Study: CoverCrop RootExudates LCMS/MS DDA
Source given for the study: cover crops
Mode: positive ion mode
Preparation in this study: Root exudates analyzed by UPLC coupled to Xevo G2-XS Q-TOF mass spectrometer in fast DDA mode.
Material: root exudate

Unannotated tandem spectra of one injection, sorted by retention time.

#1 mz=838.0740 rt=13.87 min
abundant (above 50% of base peak): [838.073]
low abundance (below 15%): [135.093 169.082 551.513 611.448 687.521 756.979 757.917 770.953 820.008]

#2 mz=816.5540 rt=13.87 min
abundant (above 50% of base peak): [816.550]
low abundance (below 15%): [117.092 125.131 269.236 272.701 339.186 538.383 560.330 716.315 730.267 770.512 794.684 802.842]

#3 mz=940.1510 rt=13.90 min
abundant (above 50% of base peak): [940.145]
less abundant (15-50%): [924.276]
low abundance (below 15%): [110.070 213.111 294.983 327.294 544.489 816.049 925.561]

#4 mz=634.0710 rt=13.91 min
abundant (above 50% of base peak): [74.095 89.060 101.059 117.094 385.318 462.440 477.525 574.414 574.971 600.614 616.556]

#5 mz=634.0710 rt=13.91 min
abundant (above 50% of base peak): [64.982 89.064 159.847 474.951]
less abundant (15-50%): [109.104 405.320 420.015 592.434]

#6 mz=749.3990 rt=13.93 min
abundant (above 50% of base peak): [249.132 308.160 527.250 533.404 633.496 653.601 663.455 687.596 704.471 709.543]
less abundant (15-50%): [679.603]

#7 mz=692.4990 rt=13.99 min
abundant (above 50% of base peak): [113.057 311.181 373.228 433.348 445.445 517.936 594.586 660.150 692.504]

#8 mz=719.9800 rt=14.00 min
abundant (above 50% of base peak): [719.986]
low abundance (below 15%): [95.051 100.115 207.210 565.544 639.309 649.249 677.350 697.516 701.568 702.600]

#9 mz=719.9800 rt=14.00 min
abundant (above 50% of base peak): [719.985]
low abundance (below 15%): [123.940 179.108 279.171 359.233 397.273 466.741 479.315 548.993 585.349 625.279 625.512 643.570 647.422 657.494 661.828]

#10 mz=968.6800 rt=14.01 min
abundant (above 50% of base peak): [117.082 312.767 611.503 814.373 952.753]

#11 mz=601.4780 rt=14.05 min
abundant (above 50% of base peak): [519.948 555.416]
less abundant (15-50%): [278.177 345.257 372.232 389.342 415.189 515.358 557.398 559.548 560.418 585.433]

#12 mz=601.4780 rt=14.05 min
abundant (above 50% of base peak): [187.105 275.126 327.305 387.321 526.343 583.501]
less abundant (15-50%): [283.267 378.343 417.261]

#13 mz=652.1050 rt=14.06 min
abundant (above 50% of base peak): [121.102 135.124 191.187 216.125 216.149 302.715 389.264 408.761 496.332 583.382]
less abundant (15-50%): [117.088 117.096 163.145 186.126 225.161 317.283 351.218 451.778 565.087]

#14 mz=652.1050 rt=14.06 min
abundant (above 50% of base peak): [554.887]
less abundant (15-50%): [55.052 59.061 105.073 155.198 157.102 187.115 215.240 255.231 313.205 319.246 327.203 350.722 369.232 389.246 389.261 390.254 447.298 561.342 621.415 624.367 627.451]

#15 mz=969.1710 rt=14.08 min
abundant (above 50% of base peak): [969.162]
low abundance (below 15%): [581.105 627.631 659.928 684.346 856.524 927.933]

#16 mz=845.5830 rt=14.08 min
abundant (above 50% of base peak): [845.584]
low abundance (below 15%): [199.095 292.126 319.150 532.149 663.883 739.682 792.810 801.690 804.999 809.355 826.995 827.464]

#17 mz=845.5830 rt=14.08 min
abundant (above 50% of base peak): [845.592]
low abundance (below 15%): [263.123 299.204 314.276 411.884 522.853 585.393 744.935 779.598 783.520 799.597]

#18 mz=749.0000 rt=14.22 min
abundant (above 50% of base peak): [214.133 492.061 497.304 633.529 660.539 670.448 705.539 728.002 732.540]

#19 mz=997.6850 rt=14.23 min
abundant (above 50% of base peak): [997.688]
less abundant (15-50%): [995.747]
low abundance (below 15%): [117.091 282.054 428.846 669.970 685.137 686.866 714.165]

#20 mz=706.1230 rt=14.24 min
abundant (above 50% of base peak): [607.456]
less abundant (15-50%): [101.118 123.114 140.107 361.245 412.376 431.308 464.282 505.339 551.360 605.411 624.254 669.616 687.640]

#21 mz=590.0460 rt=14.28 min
abundant (above 50% of base peak): [331.296 527.505]
less abundant (15-50%): [165.927 321.311 323.297 329.317 467.914 516.305 529.509 536.247]

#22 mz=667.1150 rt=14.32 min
abundant (above 50% of base peak): [127.143 281.048 362.738 530.361 587.545 624.277]
less abundant (15-50%): [178.101 197.065 341.025 613.568 622.420 624.376 656.442]

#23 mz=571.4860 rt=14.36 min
abundant (above 50% of base peak): [177.117 195.132 304.190 372.179 450.370 485.470 499.299 530.446]
less abundant (15-50%): [372.229]

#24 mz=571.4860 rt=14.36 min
abundant (above 50% of base peak): [240.154 327.206 421.237 490.942]

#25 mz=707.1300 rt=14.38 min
abundant (above 50% of base peak): [707.130]
less abundant (15-50%): [117.097 302.229 429.066 661.429 663.477 670.461]
low abundance (below 15%): [183.033 535.677 538.325 662.423 663.456]

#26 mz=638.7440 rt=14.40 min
abundant (above 50% of base peak): [83.087 137.106 270.142 341.184 449.417 565.298 579.312 622.404]
less abundant (15-50%): [194.191 384.302 410.249 598.947 602.535 617.589]

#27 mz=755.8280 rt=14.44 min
abundant (above 50% of base peak): [755.836]
low abundance (below 15%): [124.094 157.121 255.271 263.142 386.103 400.961 549.624 688.586 696.630 699.628 715.678]

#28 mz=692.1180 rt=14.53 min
abundant (above 50% of base peak): [177.117 240.154 241.225 461.321 506.798]
less abundant (15-50%): [429.792 461.305 465.370 482.019 525.479 563.737 652.764 665.445]

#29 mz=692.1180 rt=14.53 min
abundant (above 50% of base peak): [247.176 409.198 464.090]
less abundant (15-50%): [69.069 413.969 467.383 481.168 515.414 545.445 551.526 607.481 665.448 679.956]

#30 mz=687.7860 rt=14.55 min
abundant (above 50% of base peak): [177.116 226.058 251.152 307.904 343.925 391.079 469.102 503.306 504.295 512.788 551.023]
less abundant (15-50%): [170.026 177.108 223.081 311.295 314.056 358.076 417.347 418.964 426.736 563.417 641.323 646.941 654.088 671.533]
